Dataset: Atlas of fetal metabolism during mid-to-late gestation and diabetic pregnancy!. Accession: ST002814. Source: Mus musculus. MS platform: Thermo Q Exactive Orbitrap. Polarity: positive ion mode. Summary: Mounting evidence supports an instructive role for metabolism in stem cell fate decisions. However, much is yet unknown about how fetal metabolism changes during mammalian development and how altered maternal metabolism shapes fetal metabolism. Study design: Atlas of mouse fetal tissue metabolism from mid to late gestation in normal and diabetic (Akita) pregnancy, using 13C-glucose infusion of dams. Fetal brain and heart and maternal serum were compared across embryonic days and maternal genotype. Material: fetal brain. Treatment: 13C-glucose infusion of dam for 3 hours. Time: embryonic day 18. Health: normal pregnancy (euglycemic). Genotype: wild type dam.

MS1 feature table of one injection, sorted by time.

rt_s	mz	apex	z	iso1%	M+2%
175	133.0788	2.3e4	-	-	-
175	236.1665	1.9e4	-	-	-
175	118.1224	1.4e4	-	-	-
175	177.0539	1.3e4	-	-	-
175	110.0711	1.1e4	-	-	-
178	286.1018	8.3e4	1	12	-
178	168.0648	6.5e4	-	-	-
178	164.0368	4.0e4	-	-	-
178	212.0740	3.3e4	-	-	-
178	260.1592	1.9e4	-	-	-
178	227.1013	1.5e4	-	-	-
178	339.6194	1.5e4	-	-	-
178	150.0543	1.4e4	-	-	-
178	89.1075	9.9e3	-	-	-
181	212.0859	8.7e4	-	-	-
181	169.0601	6.1e4	-	-	-
181	142.0857	4.6e4	-	-	-
181	462.1493	4.3e4	-	-	-
181	304.2984	3.7e4	-	-	-
181	154.0603	3.7e4	-	-	-
181	224.0905	3.3e4	-	-	-
181	377.1436	3.1e4	-	-	-
181	229.0808	2.1e4	-	-	-
181	308.0834	1.8e4	-	-	-
181	117.0544	1.5e4	-	-	-
181	180.0437	1.2e4	-	-	-
181	251.0626	1.2e4	-	-	-
181	129.0654	1.0e4	-	-	-
181	226.0813	9.9e3	-	-	-
181	226.1791	9.1e3	-	-	-
184	206.0802	7.0e4	-	-	-
184	254.1009	1.9e4	-	-	-
184	434.0364	1.8e4	-	-	-
184	180.0866	1.7e4	-	-	-
184	273.0443	1.6e4	-	-	-
184	223.1067	1.5e4	-	-	-
184	240.1009	1.5e4	-	-	-
184	200.1637	1.4e4	-	-	-
184	194.0974	1.4e4	-	-	-
184	243.1364	1.3e4	-	-	-
184	171.1010	1.2e4	-	-	-
184	136.0751	1.1e4	-	-	-
184	399.1259	8.6e3	-	-	-
188	312.1286	7.9e4	1	16	-
188	217.1174	3.5e4	-	-	-
188	165.0855	2.3e4	-	-	-
188	305.0840	2.2e4	-	-	-
188	113.0708	1.7e4	-	-	-
188	169.1328	1.7e4	-	-	-
188	415.2089	1.7e4	-	-	-
188	143.1537	1.5e4	-	-	-
188	117.1020	1.2e4	-	-	-
188	475.1675	1.1e4	-	-	-
188	274.2725	1.1e4	-	-	-
188	225.0892	8.6e3	-	-	-
191	206.0474	2.6e4	-	-	-
191	235.1631	2.1e4	-	-	-
191	346.0716	1.9e4	-	-	-
191	248.1118	1.1e4	-	-	-
191	316.1489	1.0e4	-	-	-
191	181.0521	1.0e4	-	-	-
191	386.1649	9.1e3	-	-	-
194	212.0899	1.5e5	-	-	-
194	220.1082	9.3e4	-	-	-
194	220.0812	9.0e4	1	10	-
194	220.1270	5.5e4	-	-	-
194	221.1147	4.8e4	-	-	-
194	217.0811	4.4e4	-	-	-
194	220.1024	3.5e4	-	-	-
194	220.2054	2.4e4	-	-	-
194	390.2213	2.3e4	-	-	-
194	98.0231	1.9e4	-	-	-
194	309.3247	1.8e4	-	-	-
194	164.0910	1.7e4	-	-	-
194	245.1170	1.6e4	-	-	-
194	323.0937	1.3e4	-	-	-
194	480.2289	1.1e4	-	-	-
194	242.0580	9.2e3	-	-	-
198	453.1854	1.1e5	1	17	-
198	220.1057	8.3e4	-	-	-
198	264.0805	3.9e4	-	-	-
198	388.1946	1.1e4	-	-	-
198	241.0919	8.0e3	-	-	-
201	258.0725	1.1e5	1	12	-
201	212.1293	7.3e4	-	-	-
201	479.1894	4.0e4	-	-	-
201	269.0994	1.5e4	-	-	-
201	191.0476	1.4e4	-	-	-
201	231.0831	1.3e4	-	-	-
204	246.1131	7.0e4	-	-	-
204	220.1281	6.5e4	-	-	-
204	150.1118	3.4e4	-	-	-
204	220.1405	3.1e4	-	-	-
204	220.0287	2.4e4	-	-	-
204	231.1229	1.1e4	-	-	-
204	264.1581	1.1e4	-	-	-
204	197.1528	9.2e3	-	-	-
204	221.0580	8.8e3	-	-	-
207	461.2082	7.5e4	1	20	-
207	324.0897	4.9e4	-	-	-
207	220.0918	3.4e4	-	-	-
207	220.1381	3.3e4	-	-	-
207	251.0764	1.5e4	-	-	-
207	193.0011	1.4e4	-	-	-
207	227.0882	1.3e4	-	-	-
207	281.2936	1.1e4	-	-	-
207	229.1982	9.9e3	-	-	-
211	184.0960	8.1e4	-	-	-
211	220.1313	3.4e4	-	-	-
211	257.1116	3.3e4	-	-	-
211	220.0991	2.5e4	-	-	-
211	135.0750	1.8e4	-	-	-
211	175.1070	1.7e4	-	-	-
211	311.1254	1.6e4	-	-	-
211	427.1529	1.3e4	-	-	-
211	255.1439	1.2e4	-	-	-
211	186.1845	1.1e4	-	-	-
211	270.1798	1.1e4	-	-	-
214	220.1506	8.2e4	-	-	-
214	114.0545	6.4e4	-	-	-
214	90.0552	5.4e4	-	-	-
214	139.0496	4.8e4	-	-	-
214	182.0553	4.8e4	-	-	-
214	242.1115	4.2e4	-	-	-
214	189.1126	3.3e4	-	-	-
214	143.0696	1.8e4	-	-	-
214	148.0872	1.5e4	-	-	-
214	242.1377	1.2e4	-	-	-
214	195.0643	1.1e4	-	-	-
214	346.1591	1.1e4	-	-	-
214	469.1939	1.0e4	-	-	-
214	191.1019	1.0e4	-	-	-
217	245.1483	1.4e5	1	12	-
217	245.0942	5.4e4	-	-	-
217	182.0473	4.7e4	-	-	-
217	353.2052	1.1e4	-	-	-
221	192.0857	7.3e4	1	17	-
221	190.0136	7.2e4	-	-	-
221	200.0909	6.1e4	-	-	-
221	342.2004	4.8e4	-	-	-
221	401.1002	4.5e4	-	-	-
221	276.1791	4.1e4	-	-	-
221	126.0215	2.9e4	-	-	-
221	195.0958	1.9e4	-	-	-
221	355.1704	1.3e4	-	-	-
221	176.0698	1.2e4	-	-	-
221	122.0597	1.2e4	-	-	-
221	360.1178	9.7e3	-	-	-
224	219.1409	1.1e5	-	-	-
224	146.0805	9.9e4	1	12	-
224	171.0756	8.7e4	-	-	-
224	211.9955	5.8e4	-	-	-
224	218.1013	5.7e4	-	-	-
224	185.0582	4.3e4	-	-	-
224	169.0852	3.3e4	-	-	-
224	258.1686	3.0e4	-	-	-
224	137.0582	2.7e4	-	-	-
224	234.9813	2.2e4	-	-	-
224	246.1435	1.9e4	-	-	-
224	139.0417	1.8e4	-	-	-
224	205.1175	1.8e4	-	-	-
224	240.0830	1.3e4	-	-	-
224	347.1476	1.2e4	-	-	-
224	183.0758	1.1e4	-	-	-
224	125.0899	8.3e3	-	-	-
227	215.1381	6.5e4	-	-	-
227	423.0817	3.8e4	-	-	-
227	186.0751	2.8e4	-	-	-
227	114.0612	2.5e4	-	-	-
227	141.0466	1.5e4	-	-	-
227	225.1221	1.5e4	-	-	-
227	246.0966	1.2e4	-	-	-
227	227.9693	1.1e4	-	-	-
230	115.0863	6.7e4	-	-	-
230	114.0788	5.6e4	-	-	-
230	333.1751	5.4e4	-	-	-
230	220.1438	5.1e4	-	-	-
230	228.2673	5.0e4	-	-	-
230	136.0476	3.7e4	-	-	-
230	302.3037	2.7e4	-	-	-
230	352.1218	2.7e4	-	-	-
230	114.0693	2.5e4	-	-	-
230	126.0658	2.4e4	-	-	-
230	210.1329	2.3e4	-	-	-
230	300.2880	2.3e4	-	-	-
230	114.0989	2.2e4	-	-	-
230	141.0832	1.6e4	-	-	-
230	279.1001	1.4e4	-	-	-
230	124.0389	1.4e4	-	-	-
230	192.1666	1.3e4	-	-	-
230	278.1855	1.2e4	-	-	-
230	213.1116	9.8e3	-	-	-
234	325.1520	8.4e4	-	-	-
234	115.0630	5.1e4	-	-	-
234	227.1238	3.5e4	-	-	-
234	149.0801	3.4e4	-	-	-
234	212.1194	2.0e4	-	-	-
234	279.1300	1.7e4	-	-	-
234	294.1529	1.4e4	-	-	-
234	221.1475	1.4e4	-	-	-
234	282.2200	1.3e4	-	-	-
234	318.1892	1.0e4	-	-	-
237	166.0775	1.5e5	-	-	-
237	114.0549	1.2e5	-	-	-
237	166.1424	1.1e5	-	-	-
237	166.0950	8.8e4	-	-	-
237	385.1947	7.9e4	1	15	-
237	103.0540	6.2e4	-	-	-
237	146.1169	4.6e4	-	-	-
237	355.0914	4.1e4	-	-	-
237	114.0701	3.4e4	-	-	-
237	253.0917	3.3e4	-	-	-
237	114.0627	3.0e4	-	-	-
237	120.0949	2.9e4	-	-	-
237	447.3560	2.5e4	-	-	-
237	152.0370	2.4e4	-	-	-
237	107.0489	2.2e4	-	-	-
237	339.1390	1.9e4	-	-	-
237	317.1523	1.8e4	-	-	-
237	252.0887	1.7e4	-	-	-
237	215.1016	1.6e4	-	-	-
237	384.2188	1.6e4	-	-	-
237	283.1383	1.5e4	-	-	-
237	170.1282	1.1e4	-	-	-
237	256.1742	1.0e4	-	-	-
240	228.2310	1.5e5	1	17	-
240	404.2158	1.2e5	1	24	10
240	331.1632	1.2e5	1	27	-
240	167.0827	1.2e5	-	-	-
240	188.0672	1.0e5	-	-	-
240	210.0493	9.8e4	-	-	-
240	181.0519	8.1e4	-	-	-
240	209.0678	7.4e4	-	-	-
240	149.0591	7.4e4	-	-	-
240	170.0916	6.4e4	-	-	-
240	190.0854	5.1e4	-	-	-
240	138.0542	4.8e4	-	-	-
240	118.0649	4.6e4	-	-	-
240	336.1900	4.6e4	-	-	-
240	131.0486	4.5e4	-	-	-
240	114.0800	3.6e4	-	-	-
240	204.0410	3.3e4	-	-	-
240	246.1324	3.2e4	-	-	-
240	333.1093	3.1e4	-	-	-
240	421.1354	3.0e4	-	-	-
240	212.1362	3.0e4	-	-	-
240	207.1122	2.9e4	-	-	-
240	326.1441	2.9e4	-	-	-
240	244.0622	2.8e4	-	-	-
240	248.0628	2.6e4	-	-	-
240	174.0752	2.6e4	-	-	-
240	77.0382	2.4e4	-	-	-
240	383.1791	2.4e4	-	-	-
240	548.2931	2.0e4	-	-	-
240	152.0560	1.9e4	-	-	-
240	290.2672	1.8e4	-	-	-
240	95.0604	1.8e4	-	-	-
240	374.1036	1.7e4	-	-	-
240	171.0877	1.6e4	-	-	-
240	517.1999	1.5e4	-	-	-
240	172.1091	1.5e4	-	-	-
240	227.2108	1.3e4	-	-	-
240	113.0595	1.3e4	-	-	-
240	180.0436	1.2e4	-	-	-
243	166.0638	1.7e5	-	-	-
243	193.0939	1.7e5	1	11	-
243	166.0781	1.6e5	-	-	-
243	212.0626	1.2e5	-	-	-
243	166.0912	1.2e5	-	-	-
243	382.1983	6.4e4	-	-	-
243	212.1141	4.6e4	-	-	-
243	227.1378	4.5e4	-	-	-
243	413.1214	4.0e4	-	-	-
243	472.1787	3.4e4	-	-	-
243	128.0702	2.9e4	-	-	-
243	437.1673	2.7e4	-	-	-
243	212.0522	2.6e4	-	-	-
243	267.0572	2.4e4	-	-	-
243	322.1047	2.2e4	-	-	-
243	91.0538	2.1e4	-	-	-
243	346.1298	2.1e4	-	-	-
243	254.1219	1.9e4	-	-	-
243	116.0614	1.5e4	-	-	-
243	288.1423	1.2e4	-	-	-
243	198.1226	1.2e4	-	-	-
243	189.0861	1.1e4	-	-	-
243	229.1983	1.0e4	-	-	-
243	211.1685	1.0e4	-	-	-
246	478.1440	9.7e4	1	25	-
246	166.0296	7.8e4	-	-	-
246	330.0578	5.8e4	-	-	-
246	184.1169	4.6e4	-	-	-
246	166.1438	4.5e4	-	-	-
246	113.0344	4.2e4	-	-	-
246	212.0773	2.7e4	-	-	-
246	329.0823	2.6e4	-	-	-
246	212.0701	2.3e4	-	-	-
246	262.1917	2.2e4	-	-	-
246	164.0734	2.0e4	-	-	-
246	271.1385	1.8e4	-	-	-
246	118.0682	1.4e4	-	-	-
246	158.1388	1.3e4	-	-	-
246	115.0581	1.3e4	-	-	-
246	240.1694	1.2e4	-	-	-
246	211.8473	1.1e4	-	-	-
246	117.0656	1.1e4	-	-	-
250	212.1262	1.1e5	-	-	-
250	245.0756	5.4e4	-	-	-
250	269.0729	4.6e4	-	-	-
250	212.1076	4.5e4	-	-	-
250	480.1599	2.8e4	-	-	-
250	203.1016	2.3e4	-	-	-
250	320.0947	2.3e4	-	-	-
250	301.1377	2.1e4	-	-	-
253	154.1066	6.1e4	-	-	-
253	212.0124	4.3e4	-	-	-
253	176.0909	4.3e4	-	-	-
253	247.0911	3.1e4	-	-	-
253	150.0755	2.4e4	-	-	-
253	601.3306	2.2e4	-	-	-
253	164.0367	2.0e4	-	-	-
253	139.0972	1.9e4	-	-	-
253	201.1225	1.9e4	-	-	-
253	227.1128	1.3e4	-	-	-
253	117.0696	1.1e4	-	-	-
253	128.1065	1.1e4	-	-	-
256	212.0858	1.0e5	-	-	-
256	137.0274	8.7e4	-	-	-
256	158.0805	7.0e4	-	-	-
256	132.0822	6.1e4	-	-	-
256	250.1032	5.1e4	-	-	-
256	233.1118	3.3e4	-	-	-
256	137.0876	2.3e4	-	-	-
256	289.0390	2.2e4	-	-	-
256	194.0472	1.6e4	-	-	-
256	122.0808	1.5e4	-	-	-
256	119.0699	1.4e4	-	-	-
256	270.1796	1.1e4	-	-	-
259	148.0960	8.9e4	-	-	-
259	362.1186	2.6e4	-	-	-
259	275.1585	2.2e4	-	-	-
259	231.1068	1.2e4	-	-	-
263	138.0423	1.4e5	-	-	-
263	212.1291	1.3e5	-	-	-
263	307.1494	7.6e4	-	-	-
263	273.0826	4.4e4	-	-	-
263	154.0716	3.8e4	-	-	-
263	188.0909	3.6e4	-	-	-
263	186.0865	3.2e4	-	-	-
263	129.1019	2.9e4	-	-	-
263	350.1425	2.8e4	-	-	-
263	253.1281	1.8e4	-	-	-
263	438.1943	1.6e4	-	-	-
263	168.0759	1.6e4	-	-	-
263	212.3404	1.2e4	-	-	-
266	220.0997	1.6e5	-	-	-
266	132.1059	1.5e5	-	-	-
266	132.0604	9.5e4	-	-	-
266	267.1324	9.2e4	-	-	-
266	212.0572	7.9e4	-	-	-
266	212.1109	7.1e4	-	-	-
266	307.0916	5.1e4	-	-	-
266	324.1271	4.5e4	-	-	-
266	409.0661	4.4e4	-	-	-
266	387.0842	4.1e4	-	-	-
266	173.1277	3.8e4	-	-	-
266	176.0649	3.7e4	-	-	-
266	364.1341	3.3e4	-	-	-
266	144.1199	3.2e4	-	-	-
266	161.0914	2.9e4	-	-	-
266	269.1358	2.8e4	-	-	-
266	221.0909	2.8e4	-	-	-
266	157.0600	2.1e4	-	-	-
266	226.1062	1.5e4	-	-	-
266	119.0349	1.5e4	-	-	-
266	147.0756	1.3e4	-	-	-
266	422.1816	9.5e3	-	-	-
269	221.1031	1.3e5	-	-	-
269	200.2363	1.2e5	1	17	-
269	165.0854	1.1e5	-	-	-
269	192.0646	9.5e4	-	-	-
269	231.0728	8.7e4	-	-	-
269	350.1900	7.5e4	1	33	-
269	345.1285	6.4e4	-	-	-
269	420.1772	4.4e4	-	-	-
269	242.0814	4.4e4	-	-	-
269	175.9979	4.3e4	-	-	-
269	197.9797	4.2e4	-	-	-
269	243.0849	3.7e4	-	-	-
269	136.0751	3.7e4	-	-	-
269	137.0605	3.4e4	-	-	-
269	131.0529	3.3e4	-	-	-
269	207.1047	3.1e4	-	-	-
269	322.1589	2.7e4	-	-	-
269	352.1964	2.7e4	-	-	-
269	258.0933	2.5e4	-	-	-
269	353.2002	2.5e4	-	-	-
269	416.2035	2.4e4	-	-	-
269	285.1096	2.3e4	-	-	-
269	200.0533	2.3e4	-	-	-
